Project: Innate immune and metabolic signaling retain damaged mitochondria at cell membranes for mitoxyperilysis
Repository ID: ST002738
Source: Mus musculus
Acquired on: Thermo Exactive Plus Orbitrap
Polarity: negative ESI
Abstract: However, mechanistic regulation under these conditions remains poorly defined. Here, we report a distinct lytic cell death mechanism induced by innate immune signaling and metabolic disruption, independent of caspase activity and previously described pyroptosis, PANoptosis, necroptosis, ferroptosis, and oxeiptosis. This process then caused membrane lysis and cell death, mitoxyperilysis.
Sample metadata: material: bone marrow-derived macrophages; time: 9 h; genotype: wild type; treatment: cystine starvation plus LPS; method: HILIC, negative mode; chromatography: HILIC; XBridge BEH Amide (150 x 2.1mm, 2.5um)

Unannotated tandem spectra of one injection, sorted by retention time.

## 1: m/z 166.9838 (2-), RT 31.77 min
SMALL PEAKS [<5%]:
184.9943
MID-SIZE PEAKS [5-20%]:
138.9525
BIG PEAKS [>20%]:
148.9733 / 166.9838

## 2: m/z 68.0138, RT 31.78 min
SMALL PEAKS [<5%]:
65.9981
BIG PEAKS [>20%]:
50.0030 / 68.0138

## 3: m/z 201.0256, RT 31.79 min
SMALL PEAKS [<5%]:
125.0973 / 159.0151
MID-SIZE PEAKS [5-20%]:
157.0358 / 201.0256
BIG PEAKS [>20%]:
59.0133

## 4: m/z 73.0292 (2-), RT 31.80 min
SMALL PEAKS [<5%]:
54.4582 / 55.6081 / 63.3220 / 66.9176 / 68.1225 / 83.4299 / 84.9468 / 84.9497
BIG PEAKS [>20%]:
73.0291

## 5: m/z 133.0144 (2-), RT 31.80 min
MID-SIZE PEAKS [5-20%]:
59.0132 / 72.9928 / 75.0084 / 89.0243
BIG PEAKS [>20%]:
71.0135 / 115.0037 / 133.0144

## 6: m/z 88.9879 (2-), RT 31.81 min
SMALL PEAKS [<5%]:
51.0953 / 54.2267 / 59.1362 / 64.5549 / 71.0136 / 77.2234 / 79.1502 / 79.6181 / 84.5548 / 84.7381 / 91.6332 / 94.0074 / 107.3994
BIG PEAKS [>20%]:
59.0133 / 60.9926 / 88.9879

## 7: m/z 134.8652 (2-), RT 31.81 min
SMALL PEAKS [<5%]:
56.3972 / 76.9697 / 91.0552 / 107.0501 / 112.4204 / 128.7005
BIG PEAKS [>20%]:
134.8655

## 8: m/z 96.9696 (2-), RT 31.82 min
BIG PEAKS [>20%]:
78.9588 / 96.9696

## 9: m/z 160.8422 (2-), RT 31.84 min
SMALL PEAKS [<5%]:
123.9021 / 125.8998
BIG PEAKS [>20%]:
160.8423

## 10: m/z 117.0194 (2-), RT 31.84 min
SMALL PEAKS [<5%]:
59.0133 / 71.0499
MID-SIZE PEAKS [5-20%]:
99.0088
BIG PEAKS [>20%]:
73.0291 / 117.0194

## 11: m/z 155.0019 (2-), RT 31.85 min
BIG PEAKS [>20%]:
57.2169 / 58.1334 / 58.3751 / 59.0132 / 60.0352 / 63.1416 / 64.0267 / 64.4363 / 99.4209 / 99.6003 / 102.9861 / 113.8032 / 148.3375 / 152.3685 / 158.7745

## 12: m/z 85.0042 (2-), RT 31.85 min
SMALL PEAKS [<5%]:
50.0658 / 53.9614 / 59.7546 / 67.1319 / 70.3030 / 71.0579 / 74.2405 / 78.9320 / 91.6342 / 96.7402 / 101.8477
MID-SIZE PEAKS [5-20%]:
57.9929
BIG PEAKS [>20%]:
85.0042
